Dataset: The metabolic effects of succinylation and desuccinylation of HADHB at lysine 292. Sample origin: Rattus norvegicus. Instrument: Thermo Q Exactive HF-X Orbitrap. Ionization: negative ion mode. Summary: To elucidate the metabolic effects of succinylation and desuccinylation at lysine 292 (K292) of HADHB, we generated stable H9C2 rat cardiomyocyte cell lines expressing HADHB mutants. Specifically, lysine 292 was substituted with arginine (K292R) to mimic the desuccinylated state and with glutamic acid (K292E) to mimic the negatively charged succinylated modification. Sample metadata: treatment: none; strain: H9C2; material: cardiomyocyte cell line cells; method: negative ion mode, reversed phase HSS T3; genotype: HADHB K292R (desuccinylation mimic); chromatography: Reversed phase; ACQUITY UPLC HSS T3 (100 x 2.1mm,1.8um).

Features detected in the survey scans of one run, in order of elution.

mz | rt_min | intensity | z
333.2206 | 7.22 | 2.2e6 | 1
543.2930 | 7.24 | 3.5e6 | 1
451.0312 | 7.24 | 5.4e5 | -
275.2194 | 7.24 | 4.4e5 | -
740.5226 | 7.24 | 4.4e5 | -
410.2372 | 7.24 | 4.4e5 | -
579.2563 | 7.25 | 1.4e6 | -
214.1904 | 7.25 | 1.4e6 | -
343.1173 | 7.25 | 5.9e5 | -
345.2087 | 7.26 | 1.9e6 | 1
321.1740 | 7.26 | 1.4e6 | -
434.8745 | 7.26 | 5.4e5 | -
417.1708 | 7.28 | 1.5e6 | -
323.1350 | 7.28 | 7.3e5 | -
432.8779 | 7.28 | 6.7e5 | -
368.2793 | 7.28 | 6.4e5 | -
241.1803 | 7.28 | 6.1e5 | -
484.0389 | 7.28 | 5.7e5 | -
369.3015 | 7.28 | 4.7e5 | -
411.1501 | 7.28 | 4.6e5 | -
400.9132 | 7.28 | 4.5e5 | -
421.2247 | 7.29 | 3.9e6 | 1
397.2252 | 7.29 | 3.0e6 | 1
381.1959 | 7.29 | 1.3e6 | 1
200.1734 | 7.29 | 1.2e6 | -
313.2751 | 7.29 | 1.1e6 | -
599.4972 | 7.29 | 1.1e6 | -
398.9172 | 7.29 | 1.1e6 | -
356.2816 | 7.29 | 1.0e6 | -
419.1674 | 7.29 | 6.3e5 | -
398.1999 | 7.29 | 5.3e5 | -
691.1034 | 7.29 | 4.7e5 | -
387.0027 | 7.29 | 4.5e5 | -
362.9589 | 7.29 | 4.3e5 | -
743.1907 | 7.29 | 4.2e5 | -
509.0190 | 7.30 | 1.4e6 | -
450.0578 | 7.30 | 8.6e5 | -
422.9605 | 7.30 | 8.5e5 | -
420.9649 | 7.30 | 8.3e5 | -
363.2408 | 7.30 | 5.8e5 | -
418.9680 | 7.30 | 5.8e5 | -
313.2378 | 7.31 | 2.8e6 | 1
234.9754 | 7.31 | 4.2e5 | -
131.0351 | 7.33 | 5.0e6 | -
311.2947 | 7.33 | 3.9e6 | 1
133.0507 | 7.33 | 3.1e6 | -
157.0511 | 7.33 | 3.0e6 | -
92.0242 | 7.33 | 2.6e6 | -
118.0399 | 7.33 | 1.9e6 | -
186.0771 | 7.33 | 1.9e6 | -
277.1816 | 7.33 | 1.4e6 | -
205.0725 | 7.33 | 1.3e6 | -
121.0508 | 7.33 | 1.1e6 | -
483.0396 | 7.33 | 1.1e6 | -
507.0822 | 7.33 | 1.1e6 | 1
226.0066 | 7.33 | 1.1e6 | -
108.0193 | 7.33 | 1.0e6 | -
409.3111 | 7.33 | 8.9e5 | -
410.9361 | 7.33 | 8.2e5 | -
233.1534 | 7.33 | 7.7e5 | -
371.2372 | 7.33 | 7.0e5 | -
187.0965 | 7.33 | 6.0e5 | -
81.2950 | 7.33 | 6.0e5 | -
669.1709 | 7.33 | 5.7e5 | -
764.5305 | 7.33 | 5.7e5 | -
412.9318 | 7.33 | 5.7e5 | -
432.9823 | 7.33 | 5.2e5 | -
377.0333 | 7.33 | 4.0e5 | -
413.2466 | 7.34 | 3.8e6 | 1
465.3036 | 7.34 | 3.4e6 | 1
369.1412 | 7.34 | 2.9e6 | 1
147.0837 | 7.34 | 2.0e6 | -
536.5043 | 7.34 | 1.9e6 | 1
339.2893 | 7.34 | 1.7e6 | -
441.2521 | 7.34 | 1.1e6 | -
790.5484 | 7.34 | 8.1e5 | 1
443.2477 | 7.34 | 7.6e5 | 1
485.0372 | 7.34 | 7.3e5 | -
434.9805 | 7.34 | 6.0e5 | -
862.6911 | 7.34 | 4.6e5 | -
670.1755 | 7.34 | 4.6e5 | -
328.2562 | 7.34 | 4.1e5 | -
277.2163 | 7.35 | 4.8e6 | 1
574.4833 | 7.35 | 2.7e6 | 1
251.2007 | 7.35 | 1.7e6 | -
312.2529 | 7.35 | 1.4e6 | -
454.9258 | 7.35 | 5.9e5 | -
596.5226 | 7.36 | 3.5e6 | -
149.0088 | 7.36 | 3.5e6 | -
335.1899 | 7.36 | 2.9e6 | 1
497.0895 | 7.36 | 2.4e6 | 1
314.2152 | 7.36 | 2.2e6 | 1
225.0614 | 7.36 | 2.0e6 | -
166.0390 | 7.36 | 1.4e6 | -
337.1513 | 7.36 | 1.2e6 | -
249.1325 | 7.36 | 7.5e5 | -
430.8806 | 7.36 | 5.3e5 | -
383.3173 | 7.36 | 4.3e5 | -
358.2968 | 7.38 | 1.8e6 | -
543.2977 | 7.38 | 1.4e6 | -
